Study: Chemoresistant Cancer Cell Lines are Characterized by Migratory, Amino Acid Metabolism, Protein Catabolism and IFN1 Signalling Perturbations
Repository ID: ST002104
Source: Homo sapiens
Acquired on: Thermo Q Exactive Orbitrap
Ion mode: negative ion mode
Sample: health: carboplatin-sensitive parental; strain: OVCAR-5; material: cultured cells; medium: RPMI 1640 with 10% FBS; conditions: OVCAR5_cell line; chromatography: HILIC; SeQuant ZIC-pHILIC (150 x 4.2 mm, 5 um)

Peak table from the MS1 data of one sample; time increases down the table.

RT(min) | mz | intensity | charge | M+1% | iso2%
27.48 | 297.2429 | 9.8e5 | 1 | 22 | -
27.48 | 287.1609 | 7.8e5 | - | - | -
27.48 | 488.8761 | 3.3e5 | - | - | -
27.48 | 214.1890 | 3.0e5 | - | - | -
27.48 | 154.0871 | 2.7e5 | - | - | -
27.50 | 761.5138 | 8.8e5 | 1 | 36 | -
27.50 | 279.2324 | 6.6e5 | - | - | -
27.50 | 227.2245 | 4.1e5 | - | - | -
27.50 | 311.2586 | 2.8e5 | - | - | -
27.50 | 233.1543 | 2.7e5 | - | - | -
27.50 | 285.2701 | 2.5e5 | - | - | -
27.51 | 219.8635 | 1.3e6 | - | - | -
27.51 | 399.7263 | 2.9e5 | - | - | -
27.53 | 353.1995 | 2.1e6 | 1 | 22 | -
27.53 | 269.2482 | 1.9e6 | - | - | -
27.53 | 397.2254 | 1.3e6 | - | - | -
27.53 | 281.2481 | 1.2e6 | - | - | -
27.53 | 849.5604 | 3.7e5 | - | - | -
27.54 | 309.1735 | 2.8e6 | 1 | 16 | 27
27.54 | 441.2517 | 8.1e5 | - | - | -
27.54 | 485.2779 | 5.1e5 | - | - | -
27.54 | 308.7962 | 4.9e5 | - | - | -
27.54 | 473.3100 | 4.3e5 | 1 | 30 | -
27.54 | 267.1428 | 3.1e5 | - | - | -
27.54 | 490.3048 | 2.6e5 | - | - | -
27.56 | 717.4831 | 1.5e6 | 1 | 50 | 18
27.56 | 761.5032 | 7.6e5 | - | - | -
27.56 | 299.2586 | 6.1e5 | - | - | -
27.56 | 253.2168 | 6.0e5 | - | - | -
27.56 | 392.6973 | 4.7e5 | - | - | -
27.56 | 713.4723 | 3.4e5 | - | - | -
27.56 | 529.3053 | 2.9e5 | - | - | -
27.56 | 371.2180 | 2.8e5 | - | - | -
27.57 | 285.7989 | 1.3e6 | - | - | -
27.57 | 283.8008 | 1.0e6 | - | - | -
27.57 | 287.7971 | 6.4e5 | - | - | -
27.57 | 805.5340 | 6.3e5 | 1 | 41 | -
27.57 | 374.7314 | 6.2e5 | - | - | -
27.57 | 250.1444 | 6.2e5 | - | - | -
27.57 | 513.8298 | 4.8e5 | - | - | -
27.57 | 232.0434 | 4.7e5 | - | - | -
27.57 | 135.9448 | 4.3e5 | - | - | -
27.60 | 221.8616 | 1.1e6 | - | - | -
27.60 | 451.2632 | 2.7e5 | - | - | -
27.60 | 966.6642 | 2.5e5 | - | - | -
27.62 | 310.7943 | 5.3e5 | - | - | -
27.62 | 376.7297 | 4.1e5 | - | - | -
27.62 | 223.8598 | 2.7e5 | - | - | -
27.62 | 372.7330 | 2.7e5 | - | - | -
27.62 | 312.7925 | 2.6e5 | - | - | -
27.66 | 238.1081 | 3.4e5 | - | - | -
27.72 | 138.8599 | 2.5e5 | - | - | -
27.74 | 587.2004 | 5.0e5 | 1 | 34 | 44
27.75 | 105.9357 | 2.8e6 | - | - | -
27.77 | 585.2029 | 4.9e5 | - | - | -
27.77 | 399.6652 | 2.8e5 | - | - | -
27.81 | 136.8626 | 1.5e6 | - | - | -
27.81 | 561.5616 | 2.7e5 | - | - | -
27.83 | 105.9357 | 2.8e6 | - | - | -
27.83 | 563.5599 | 3.7e5 | - | - | -
27.83 | 405.6588 | 3.2e5 | - | - | -
27.86 | 96.9353 | 1.8e6 | - | - | -
27.88 | 234.7611 | 2.6e6 | - | - | -
27.88 | 230.7658 | 1.8e6 | - | - | -
27.88 | 236.7586 | 9.7e5 | - | - | -
27.88 | 401.6628 | 5.5e5 | - | - | -
27.88 | 403.6607 | 5.1e5 | - | - | -
27.88 | 332.6593 | 3.1e5 | - | - | -
27.95 | 212.7998 | 9.2e5 | - | - | -
27.95 | 216.7951 | 8.2e5 | - | - | -
27.95 | 218.7927 | 2.6e5 | - | - | -
28.00 | 312.7306 | 2.5e6 | - | - | -
28.00 | 474.6275 | 1.0e6 | 1 | 8 | -
28.00 | 390.7260 | 4.6e5 | - | - | -
28.00 | 388.7280 | 2.5e5 | - | - | -
28.01 | 214.7975 | 1.5e6 | - | - | -
28.01 | 89.0242 | 1.0e6 | - | - | -
28.03 | 392.7242 | 3.1e5 | - | - | -
28.04 | 314.7283 | 2.1e6 | 1 | 3 | 36
28.04 | 310.7327 | 1.2e6 | - | - | -
28.04 | 472.6296 | 1.1e6 | - | - | -
28.04 | 476.6254 | 6.6e5 | - | - | -
28.04 | 470.6313 | 4.6e5 | - | - | -
28.06 | 384.6997 | 2.5e5 | - | - | -
28.24 | 205.8478 | 3.6e5 | - | - | -
28.24 | 205.8684 | 2.9e5 | - | - | -
28.35 | 389.6909 | 4.4e5 | - | - | -
28.38 | 203.8186 | 2.9e5 | - | - | -
28.40 | 205.8649 | 3.2e5 | - | - | -
28.41 | 185.8750 | 4.4e5 | - | - | -
28.43 | 139.9173 | 2.9e5 | - | - | -
28.44 | 89.0242 | 9.5e5 | - | - | -
28.58 | 290.0126 | 4.2e5 | - | - | -
28.58 | 294.7300 | 2.5e5 | - | - | -
28.59 | 185.8507 | 2.6e5 | - | - | -
28.62 | 89.0242 | 9.9e5 | - | - | -
28.64 | 188.8697 | 5.8e5 | - | - | -
28.64 | 205.8056 | 3.6e5 | - | - | -
28.64 | 205.8639 | 3.4e5 | - | - | -
28.64 | 203.8656 | 3.3e5 | - | - | -
28.64 | 185.8952 | 3.1e5 | - | - | -
28.64 | 203.8082 | 2.8e5 | - | - | -
28.64 | 187.8937 | 2.5e5 | - | - | -
28.64 | 185.8456 | 2.5e5 | - | - | -
28.72 | 171.8712 | 4.3e5 | - | - | -
28.73 | 203.8597 | 2.5e5 | - | - | -
28.76 | 121.9306 | 7.1e5 | - | - | -
28.78 | 210.8630 | 1.4e6 | - | - | -
28.78 | 180.8640 | 1.1e6 | - | - | -
28.79 | 260.7958 | 9.2e5 | - | - | -
28.81 | 285.7641 | 7.2e5 | - | - | -
28.81 | 319.7854 | 3.9e5 | - | - | -
28.81 | 187.8800 | 3.2e5 | - | - | -
28.81 | 205.8636 | 3.0e5 | - | - | -
28.81 | 267.7982 | 2.5e5 | - | - | -
28.87 | 322.7180 | 3.3e5 | - | - | -
28.87 | 205.7947 | 2.8e5 | - | - | -
28.88 | 336.7324 | 4.1e5 | - | - | -
28.90 | 320.7197 | 4.0e5 | - | - | -
28.91 | 340.7285 | 4.7e5 | - | - | -
28.93 | 187.8836 | 3.8e5 | - | - | -
28.94 | 402.6497 | 5.5e5 | - | - | -
28.94 | 205.8056 | 3.5e5 | - | - | -
28.94 | 203.8082 | 3.0e5 | - | - | -
28.94 | 185.8454 | 2.6e5 | - | - | -
28.96 | 258.7979 | 2.0e6 | - | - | -
28.96 | 256.7998 | 1.6e6 | - | - | -
28.98 | 234.8491 | 8.1e5 | - | - | -
28.98 | 169.8731 | 5.2e5 | - | - | -
28.98 | 404.6480 | 3.3e5 | - | - | -
28.98 | 95.9514 | 2.7e5 | - | - | -
28.99 | 374.6967 | 4.6e5 | - | - | -
29.01 | 212.8613 | 1.2e6 | - | - | -
29.02 | 338.7301 | 7.5e5 | - | - | -
29.02 | 287.7621 | 5.3e5 | - | - | -
29.02 | 119.9513 | 4.6e5 | - | - | -
29.02 | 205.7996 | 4.0e5 | - | - | -
29.02 | 205.8580 | 3.7e5 | - | - | -
29.02 | 187.8387 | 3.5e5 | - | - | -
29.02 | 203.8023 | 3.2e5 | - | - | -
29.02 | 185.8405 | 2.7e5 | - | - | -
29.04 | 400.6518 | 6.0e5 | - | - | -
29.10 | 283.7661 | 5.0e5 | - | - | -
29.11 | 321.7835 | 5.1e5 | - | - | -
29.11 | 205.8652 | 3.1e5 | - | - | -
29.11 | 203.8702 | 2.8e5 | - | - | -
29.13 | 205.8479 | 5.9e5 | - | - | -
29.13 | 203.8498 | 4.8e5 | - | - | -
29.13 | 139.9173 | 3.5e5 | - | - | -
29.13 | 121.9495 | 2.7e5 | - | - | -
29.16 | 372.6985 | 2.6e5 | - | - | -
29.17 | 205.8161 | 5.3e5 | - | - | -
29.17 | 203.8185 | 4.6e5 | - | - | -
29.17 | 323.7817 | 3.0e5 | - | - | -
29.17 | 187.8520 | 2.8e5 | - | - | -
29.19 | 213.8629 | 2.6e5 | - | - | -
29.20 | 203.8599 | 3.0e5 | - | - | -
29.23 | 141.9204 | 2.3e6 | - | - | -
29.23 | 280.7948 | 5.6e5 | - | - | -
29.23 | 252.8149 | 4.5e5 | - | - | -
29.23 | 214.8590 | 3.9e5 | - | - | -
29.23 | 187.8485 | 3.3e5 | - | - | -
29.25 | 186.8715 | 5.8e5 | - | - | -
29.25 | 123.9287 | 3.4e5 | - | - | -
29.25 | 203.8082 | 2.5e5 | - | - | -
29.33 | 376.6949 | 4.5e5 | - | - | -
29.37 | 205.7997 | 4.8e5 | - | - | -
29.37 | 205.8693 | 2.8e5 | - | - | -
29.39 | 250.8168 | 1.0e6 | - | - | -
29.39 | 94.9804 | 5.5e5 | - | - | -
29.45 | 189.8369 | 2.6e5 | - | - | -
29.46 | 277.8362 | 4.9e5 | - | - | -
29.46 | 228.8289 | 4.1e5 | - | - | -
29.48 | 205.8579 | 3.5e5 | - | - | -
29.48 | 203.8595 | 3.0e5 | - | - | -
29.49 | 322.7728 | 2.5e5 | - | - | -
29.52 | 398.6542 | 3.5e5 | - | - | -
29.54 | 143.9186 | 1.1e6 | - | - | -
29.54 | 248.8190 | 8.6e5 | - | - | -
29.57 | 307.7257 | 5.6e5 | - | - | -
29.57 | 275.8377 | 5.4e5 | - | - | -
29.57 | 226.8402 | 2.8e5 | - | - | -
29.57 | 463.6288 | 2.5e5 | - | - | -
29.60 | 406.7008 | 2.6e5 | - | - | -
29.65 | 203.8141 | 5.3e5 | - | - | -
29.75 | 188.9034 | 4.7e5 | - | - | -
29.77 | 205.8055 | 3.9e5 | - | - | -
29.77 | 203.8081 | 3.2e5 | - | - | -
29.77 | 292.7328 | 2.8e5 | - | - | -
29.78 | 186.9053 | 1.0e6 | - | - | -
29.84 | 230.8276 | 5.0e5 | - | - | -
29.89 | 96.9695 | 5.6e5 | - | - | -
29.90 | 203.8022 | 2.6e5 | - | - | -
29.95 | 185.8850 | 2.5e5 | - | - | -
30.03 | 205.8647 | 4.9e5 | - | - | -
30.03 | 203.8668 | 3.9e5 | - | - | -
30.10 | 205.8004 | 3.1e5 | - | - | -
30.24 | 203.8693 | 4.1e5 | - | - | -
30.27 | 294.7994 | 4.1e5 | - | - | -
30.27 | 323.7814 | 2.6e5 | - | - | -
30.31 | 317.7709 | 2.5e5 | - | - | -
30.39 | 205.8577 | 3.8e5 | - | - | -
30.39 | 203.8027 | 3.4e5 | - | - | -
30.39 | 203.8595 | 3.1e5 | - | - | -
30.44 | 96.9695 | 5.6e5 | - | - | -
30.47 | 205.7948 | 2.6e5 | - | - | -
30.48 | 205.8479 | 5.6e5 | - | - | -
30.48 | 296.7975 | 2.7e5 | - | - | -
30.56 | 203.8186 | 3.8e5 | - | - | -
30.72 | 205.8671 | 5.0e5 | - | - | -
30.72 | 203.8690 | 4.5e5 | - | - | -
30.75 | 205.8056 | 2.8e5 | - | - | -
30.85 | 205.8579 | 2.6e5 | - | - | -
30.95 | 205.8679 | 4.3e5 | - | - | -
30.97 | 294.7993 | 4.7e5 | - | - | -
30.97 | 296.7974 | 3.0e5 | - | - | -
30.98 | 205.8479 | 4.8e5 | - | - | -
31.09 | 205.8660 | 6.3e5 | - | - | -
31.09 | 203.8687 | 5.6e5 | - | - | -
31.10 | 94.9803 | 4.2e5 | - | - | -
31.27 | 94.9804 | 4.4e5 | - | - | -
31.30 | 205.7996 | 2.5e5 | - | - | -
31.36 | 205.8056 | 2.6e5 | - | - | -
31.41 | 296.7974 | 3.2e5 | - | - | -
31.41 | 205.7946 | 2.7e5 | - | - | -
31.44 | 292.8008 | 2.8e5 | - | - | -
31.54 | 203.8186 | 3.4e5 | - | - | -
